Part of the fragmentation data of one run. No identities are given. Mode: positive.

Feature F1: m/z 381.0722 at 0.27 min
233.0555 37
203.0495 28
162.0179 23
152.0544 50
148.0396 39
137.0426 100
136.0572 27
134.0252 13
130.0285 21
112.0490 29

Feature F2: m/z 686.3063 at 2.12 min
686.3051 56
622.0200 14
513.2559 5
400.2388 5
399.2356 24
398.2326 100
301.1820 13
245.1641 6
244.1605 28
174.0525 6

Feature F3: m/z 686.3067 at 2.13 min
686.3046 52
622.0179 7
400.2367 4
399.2356 25
398.2330 100
301.1809 21
244.1613 29
226.1485 7
155.0751 5
147.1128 6

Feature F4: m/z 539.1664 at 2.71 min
539.1650 100
419.2150 14
129.0996 9
110.0699 10
102.0522 5
70.0650 6

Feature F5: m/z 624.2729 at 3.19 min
622.0173 100
558.0062 4
539.9961 11
477.9799 4

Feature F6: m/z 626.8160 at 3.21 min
625.0291 11
624.0231 100
623.0220 45
559.0088 5
542.0002 9
540.9977 6
478.9807 4
477.9879 4
237.1262 4
136.0752 4

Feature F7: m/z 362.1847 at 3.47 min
362.1844 100
359.6868 60
207.0486 68

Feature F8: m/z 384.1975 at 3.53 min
384.1986 100
381.6910 13
277.0891 8
233.0639 9

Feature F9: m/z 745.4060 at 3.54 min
745.4061 100
622.0040 2
283.1711 2
213.0851 3
129.1008 6
86.0946 3

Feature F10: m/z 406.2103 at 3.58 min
406.2107 100
403.7049 20
403.1993 10
381.6895 4
277.0890 5
218.0941 5
196.0821 5
189.0388 4
177.1103 5
133.0848 9

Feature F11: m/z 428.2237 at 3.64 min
428.2231 100
426.2115 6
425.7140 10
425.2144 11
403.2021 3
277.0932 4
233.0655 5
207.0485 4
161.0625 4
89.0580 5

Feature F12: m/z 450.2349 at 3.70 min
450.2350 100
448.2220 4
447.7274 16
447.2302 28
89.0586 4

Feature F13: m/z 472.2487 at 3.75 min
472.2483 100
470.2398 5
469.7435 9
469.2340 12
345.1583 2
262.1194 2
177.1096 2
166.0869 2
133.0813 4
87.0449 2

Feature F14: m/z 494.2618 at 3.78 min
494.2617 100
492.2534 2
491.7518 7
491.2528 12
469.2422 2
177.1096 2
144.0740 1
133.0825 2
129.0962 1

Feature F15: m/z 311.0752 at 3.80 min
311.0750 16
245.0986 12
218.0185 7
157.0771 7
156.0742 100
156.0085 36
155.0657 7
154.0582 12
108.0428 35
92.0485 10

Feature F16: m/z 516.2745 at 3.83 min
516.2739 100
514.2676 3
513.7679 6
513.2656 9
491.7595 1
221.1317 1
177.1107 2
144.0723 1
133.0825 1
89.0598 1

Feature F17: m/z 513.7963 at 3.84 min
177.1062 57
166.0861 47
144.0743 52
133.0848 100

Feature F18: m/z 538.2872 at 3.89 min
538.2855 100
535.7748 2
535.2772 6
133.0823 5
129.1028 2
102.0641 2

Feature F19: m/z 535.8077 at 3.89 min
144.0763 26
133.0839 100
129.0994 26
89.0587 86

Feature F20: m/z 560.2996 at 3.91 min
560.2981 100
558.2933 2
557.7897 4
557.2906 8
262.1225 1
177.1085 1
166.0881 1
144.0729 2
133.0839 2
89.0576 2

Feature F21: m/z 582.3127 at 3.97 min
582.3122 100
580.3048 8
579.3092 8
177.1070 16
155.0942 6
133.0831 46
124.0800 20
117.0891 7
102.0664 13
89.0583 27

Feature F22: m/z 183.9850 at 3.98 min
183.9826 6
167.9708 8
166.9772 16
165.9746 100
138.9677 8
132.9985 4
130.0382 7
122.0037 47
108.0021 37
102.0320 4

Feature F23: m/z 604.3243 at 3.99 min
604.3249 100
602.3278 1
601.8156 3
601.3159 7
188.1022 1
177.1107 1
166.0873 2
144.0742 2
133.0836 4
89.0574 1

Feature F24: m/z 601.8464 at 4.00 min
177.1078 56
166.0877 47
146.0922 20
144.0757 20
133.0836 100
129.1001 32
124.0779 25
102.0664 38
89.0617 45

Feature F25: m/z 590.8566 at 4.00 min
468.2343 4
467.2378 7
466.2250 7
345.1676 4
344.1647 18
343.1595 100
166.0870 4

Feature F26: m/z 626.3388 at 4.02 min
626.3377 82
624.0239 27
623.3320 6
623.0202 100
622.0193 5
559.0084 4
542.0029 3
540.9998 11
478.9824 4
133.0834 3

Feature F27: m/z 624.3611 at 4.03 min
622.0176 100
558.0063 4
539.9962 11
477.9809 4

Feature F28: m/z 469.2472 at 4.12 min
469.2470 100
467.2372 62
251.0743 15
207.0517 22
177.1072 16
168.1044 12
144.0753 14
133.0838 37
124.0785 13
89.0578 19

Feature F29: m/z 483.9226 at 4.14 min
483.9193 100
482.2512 100
481.9161 94
277.0925 17
251.0764 9
233.0644 10
207.0488 10
177.1113 15
133.0839 16
89.0586 10

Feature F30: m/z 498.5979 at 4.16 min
498.5980 100
496.9277 65
496.5906 71
277.0928 9
177.1076 8
174.0688 8
147.0352 6
144.0742 13
133.0835 13
89.0599 9

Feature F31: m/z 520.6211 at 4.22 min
221.1336 13
177.1110 42
166.0880 13
155.0986 13
144.0730 25
133.0834 100
124.0796 24
102.0655 19
89.0591 45
80.0556 15

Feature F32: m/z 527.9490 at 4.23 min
527.9477 100
526.2761 52
525.9392 59
177.1089 30
166.0873 22
144.0744 23
133.0841 75
124.0779 15
102.0657 25
89.0584 51

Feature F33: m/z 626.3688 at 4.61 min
624.0225 24
623.0208 100
622.0180 4
559.0073 5
540.9995 10
177.1086 5
144.0749 5
133.0839 12
124.0795 6
89.0588 6

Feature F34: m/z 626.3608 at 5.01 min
624.0229 27
623.0212 100
540.9987 11
177.1097 12
146.0909 8
144.0743 9
133.0836 20
124.0788 9
102.0661 9
89.0588 16

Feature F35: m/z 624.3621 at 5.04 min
622.0173 100
558.0060 4
539.9963 11
477.9806 4

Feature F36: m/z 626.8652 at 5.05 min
625.0236 7
624.0224 100
623.0182 29
541.9985 8
177.1078 9
144.0745 8
133.0827 19
124.0784 12
102.0645 5
89.0597 17

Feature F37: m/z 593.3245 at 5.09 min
468.2394 16
344.1643 12
343.1603 20
304.1672 14
303.1644 62
181.1017 13
180.0987 100
133.0829 10
124.0739 10
102.0676 6

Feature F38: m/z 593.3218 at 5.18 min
468.2413 10
344.1661 9
343.1574 13
304.1656 19
303.1651 56
181.1006 13
180.0982 100
133.0846 6
124.0757 15
89.0600 5

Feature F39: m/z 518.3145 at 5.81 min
518.3162 15
500.3018 4
335.2564 3
258.1104 4
185.0727 8
184.0702 100
146.9793 4
124.9974 6
104.1053 15
86.0930 3

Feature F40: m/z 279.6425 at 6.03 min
210.9651 16
198.9646 28
184.0702 100
180.9545 34
162.9449 23
154.9391 26
136.9286 32
124.9983 23
112.9889 33
104.1055 38

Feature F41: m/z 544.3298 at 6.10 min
544.3280 22
483.2402 16
473.1874 30
455.1814 6
337.2735 6
337.1955 6
184.0705 100
146.9784 7
124.9994 6
104.1059 26

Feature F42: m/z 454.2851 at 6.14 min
314.2711 20
313.2679 100
283.2787 3
282.2740 18
155.0075 5

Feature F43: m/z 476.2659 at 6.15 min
476.2700 8
449.1886 11
434.2288 21
433.2258 100
415.2144 10
314.2733 10
313.2681 43
308.9392 8
194.9998 14
120.9634 6

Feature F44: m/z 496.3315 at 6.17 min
496.3312 21
478.3209 5
313.2686 6
258.1057 3
185.0735 7
184.0701 100
124.9974 7
104.1056 20
86.0955 4

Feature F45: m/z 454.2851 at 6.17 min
315.2754 3
314.2726 21
313.2687 100
283.2773 4
282.2751 19
155.0076 3

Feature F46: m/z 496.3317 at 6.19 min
496.3318 16
478.3216 4
313.2689 6
185.0735 7
184.0703 100
124.9977 8
104.1056 21
86.0957 4

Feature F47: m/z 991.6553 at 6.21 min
991.6552 14
518.3123 7
498.3394 4
497.3350 28
496.3308 100
478.3213 4
184.0702 17
104.1057 19

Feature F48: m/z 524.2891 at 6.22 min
352.2784 7
340.2879 12
339.2838 52
265.2485 4
185.0729 5
184.0699 100
173.0182 5
155.0071 7
124.9960 4

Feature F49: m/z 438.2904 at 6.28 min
438.2910 11
420.2810 5
364.2537 8
285.2935 4
284.2899 21
267.2831 21
266.2793 100
155.0074 5

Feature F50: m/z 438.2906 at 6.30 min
438.2907 9
420.2789 4
364.2551 6
285.2932 5
284.2903 21
267.2831 21
266.2800 100
155.0077 6

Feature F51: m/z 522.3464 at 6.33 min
522.3461 22
504.3359 5
339.2833 5
258.1053 3
185.0733 6
184.0701 100
124.9977 7
104.1056 21
86.0956 4

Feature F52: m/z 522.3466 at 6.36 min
522.3466 18
504.3365 4
339.2842 4
185.0731 6
184.0700 100
124.9978 7
104.1055 22
86.0956 4

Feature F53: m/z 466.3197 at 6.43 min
464.3055 13
446.2952 7
390.2704 7
311.3092 6
310.3047 28
293.2982 21
292.2946 100
155.0067 6
98.9819 3

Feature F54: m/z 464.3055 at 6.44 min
464.3067 12
446.2959 5
390.2723 7
311.3081 6
310.3047 29
293.2980 26
292.2948 100
155.0084 7

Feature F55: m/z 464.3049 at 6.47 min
464.3046 10
446.2962 6
390.2742 4
311.3072 10
310.3041 27
293.2987 25
292.2948 100
155.0065 6
142.0257 4
98.9821 5

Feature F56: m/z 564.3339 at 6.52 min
534.2450 42
496.2454 37
495.2369 79
478.2222 35
477.2217 100
451.2201 35
407.1942 39
177.1095 52
133.0831 93
89.0603 48

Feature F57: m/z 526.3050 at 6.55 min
354.2949 10
342.3034 24
341.2994 100
267.2612 4
185.0724 5
184.0702 57
173.0175 11
155.0083 12
98.9830 6
88.0389 7

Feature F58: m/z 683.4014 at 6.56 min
683.3961 100
681.3901 3
680.8923 4
680.3898 5
451.2212 3
407.1982 3
291.2245 4
247.2019 6
144.0754 3
133.0835 9

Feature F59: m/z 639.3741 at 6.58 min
639.3711 100
637.3712 2
636.8646 5
636.3590 9
291.2246 2
247.2010 4
177.1113 3
133.0843 6
121.0642 3
89.0589 4

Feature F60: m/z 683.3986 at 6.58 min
683.3970 100
681.3917 3
680.8877 5
680.3876 7
291.2267 4
247.2028 6
177.1093 3
144.0751 3
133.0827 5
89.0595 4

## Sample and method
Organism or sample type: Homo sapiens
Mass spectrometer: impact
Material: intestinal biopsy
Clinical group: inflammatory bowel disease
Accession: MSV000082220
